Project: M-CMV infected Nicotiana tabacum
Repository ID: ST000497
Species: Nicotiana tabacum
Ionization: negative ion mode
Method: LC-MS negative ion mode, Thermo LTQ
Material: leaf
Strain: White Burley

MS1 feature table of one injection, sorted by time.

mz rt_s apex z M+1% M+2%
615.3 299 6.7e2 - - -
450.6 299 6.4e2 - - -
334.9 299 3.4e3 - - -
872.2 299 1.9e3 - - -
607.0 299 1.3e3 - - -
382.4 299 1.2e3 - - -
878.3 299 1.0e3 - - -
498.6 299 9.6e2 - - -
303.3 299 9.2e2 - - -
362.7 299 9.0e2 - - -
564.7 299 8.2e2 - - -
713.5 299 7.3e2 - - -
494.6 299 7.1e2 - - -
640.7 299 7.0e2 - - -
918.6 300 2.0e3 - - -
381.1 300 1.7e3 - - -
274.3 300 1.2e3 - - -
445.6 300 9.1e2 - - -
793.3 300 9.1e2 - - -
565.3 300 8.8e2 - - -
367.6 300 8.6e2 - - -
653.4 300 7.9e2 - - -
422.4 300 7.2e2 - - -
743.0 300 7.0e2 - - -
596.4 300 6.7e2 - - -
480.6 300 6.3e2 - - -
250.8 300 4.8e3 - - -
354.5 300 1.1e3 - - -
546.6 300 9.1e2 - - -
671.6 300 8.2e2 - - -
524.0 300 7.9e2 - - -
106.3 301 5.8e3 - - -
321.2 301 3.0e3 - - -
383.1 301 1.8e3 - - -
645.6 301 1.2e3 - - -
369.2 301 1.0e3 - - -
432.6 301 9.7e2 - - -
258.6 301 7.9e2 - - -
391.8 301 7.1e2 - - -
652.6 301 7.0e2 - - -
607.9 301 6.6e2 - - -
581.3 301 6.6e2 - - -
583.4 301 1.5e3 - - -
930.6 301 8.1e2 - - -
628.9 301 8.0e2 - - -
462.1 301 7.3e2 - - -
394.5 301 6.3e2 - - -
505.4 302 5.3e3 1 45 19
401.0 302 3.1e3 1 30 -
627.4 302 1.5e3 - - -
648.7 302 1.2e3 - - -
665.4 302 1.1e3 - - -
610.8 302 8.6e2 - - -
479.3 302 8.2e2 - - -
589.1 302 7.8e2 - - -
797.8 302 7.7e2 - - -
695.1 302 7.6e2 - - -
687.1 302 7.6e2 - - -
300.4 302 7.4e2 - - -
513.3 302 7.3e2 - - -
717.8 302 6.2e2 - - -
221.2 302 5.7e3 - - -
96.3 302 3.2e3 - - -
235.2 302 2.5e3 - - -
273.0 302 1.9e3 - - -
222.2 302 1.9e3 - - -
446.5 302 1.3e3 - - -
442.9 302 1.2e3 - - -
418.4 302 1.0e3 - - -
772.8 302 9.6e2 - - -
363.2 302 8.5e2 - - -
459.2 302 8.0e2 - - -
474.9 303 5.6e3 - - -
428.0 303 3.9e3 - - -
427.2 303 3.1e3 - - -
491.4 303 3.0e3 1 18 -
239.1 303 2.7e3 - - -
707.3 303 2.6e3 1 51 -
449.3 303 2.1e3 - - -
359.2 303 1.9e3 - - -
696.6 303 1.6e3 - - -
416.2 303 1.4e3 - - -
387.1 303 1.2e3 - - -
316.4 303 9.8e2 - - -
469.0 303 9.5e2 - - -
586.5 303 8.6e2 - - -
631.6 303 8.4e2 - - -
382.0 303 8.0e2 - - -
412.4 303 7.8e2 - - -
753.1 303 7.2e2 - - -
421.0 303 2.2e3 - - -
714.9 303 2.0e3 - - -
698.2 303 1.5e3 - - -
380.2 303 1.5e3 - - -
937.5 303 1.2e3 - - -
252.1 303 9.2e2 - - -
751.5 303 7.7e2 - - -
362.3 303 7.6e2 - - -
424.7 303 7.3e2 - - -
674.2 303 7.2e2 - - -
465.2 303 7.2e2 - - -
673.0 303 7.2e2 - - -
478.9 303 6.3e2 - - -
111.1 304 2.9e3 - - -
485.4 304 1.9e3 - - -
683.2 304 8.9e2 - - -
658.0 304 7.5e2 - - -
855.4 304 7.1e2 - - -
349.5 304 7.0e2 - - -
304.6 304 6.6e2 - - -
144.2 304 4.9e3 - - -
280.3 304 3.5e3 - - -
523.4 304 1.8e3 - - -
620.9 304 1.5e3 - - -
326.3 304 1.4e3 - - -
247.2 304 1.4e3 - - -
357.6 304 1.4e3 - - -
370.6 304 1.3e3 - - -
499.0 304 8.7e2 - - -
649.5 304 8.6e2 - - -
759.2 304 8.5e2 - - -
738.5 304 7.8e2 - - -
941.6 304 7.5e2 - - -
641.4 304 6.9e2 - - -
372.5 305 2.0e3 - - -
663.3 305 1.0e3 - - -
411.3 305 9.9e2 - - -
567.1 305 9.5e2 - - -
481.4 305 8.9e2 - - -
388.2 305 7.1e2 - - -
709.7 305 7.1e2 - - -
796.8 305 6.6e2 - - -
593.2 305 3.4e3 1 28 18
85.1 305 1.6e3 - - -
380.5 305 1.4e3 - - -
287.1 305 1.4e3 - - -
561.3 305 1.2e3 - - -
547.4 305 1.1e3 - - -
761.1 305 9.9e2 - - -
548.4 305 8.8e2 - - -
434.5 305 6.8e2 - - -
694.0 305 6.7e2 - - -
639.6 305 6.6e2 - - -
602.7 305 6.4e2 - - -
943.3 305 6.2e2 - - -
267.2 306 5.1e3 - - -
437.3 306 4.6e3 1 33 -
697.2 306 3.3e3 - - -
484.6 306 1.6e3 - - -
482.6 306 1.2e3 - - -
650.5 306 9.1e2 - - -
580.6 306 8.7e2 - - -
568.4 306 8.6e2 - - -
634.3 306 7.5e2 - - -
402.4 306 7.2e2 - - -
82.1 306 7.1e2 - - -
543.5 306 6.4e2 - - -
773.4 306 6.4e2 - - -
396.3 306 2.8e3 - - -
791.5 306 1.8e3 - - -
308.4 306 1.6e3 - - -
591.1 306 1.3e3 - - -
920.6 306 1.0e3 - - -
630.6 306 9.4e2 - - -
727.0 306 9.0e2 - - -
800.4 306 8.4e2 - - -
335.3 307 3.2e3 - - -
545.3 307 2.7e3 - - -
611.3 307 1.0e3 - - -
473.5 307 8.8e2 - - -
397.0 307 5.9e3 - - -
383.1 307 3.2e3 - - -
364.6 307 3.2e3 - - -
350.8 307 1.4e3 - - -
754.6 307 1.1e3 - - -
406.9 307 1.0e3 - - -
655.5 307 6.4e2 - - -
871.2 307 6.4e2 - - -
501.2 308 2.5e3 1 41 -
377.2 308 1.6e3 - - -
792.5 308 1.2e3 - - -
583.2 308 1.0e3 - - -
374.1 308 9.5e2 - - -
806.5 308 8.2e2 - - -
805.4 308 7.9e2 - - -
204.3 308 7.7e2 - - -
839.6 308 7.1e2 - - -
587.0 308 7.0e2 - - -
762.4 308 6.4e2 - - -
274.3 308 6.2e2 - - -
237.1 308 1.6e3 - - -
428.5 308 1.4e3 - - -
775.5 308 7.4e2 - - -
619.2 308 4.7e3 1 43 -
206.3 308 3.7e3 - - -
245.1 308 1.5e3 - - -
497.3 308 1.0e3 - - -
624.9 308 9.2e2 - - -
240.2 308 9.1e2 - - -
435.1 308 7.5e2 - - -
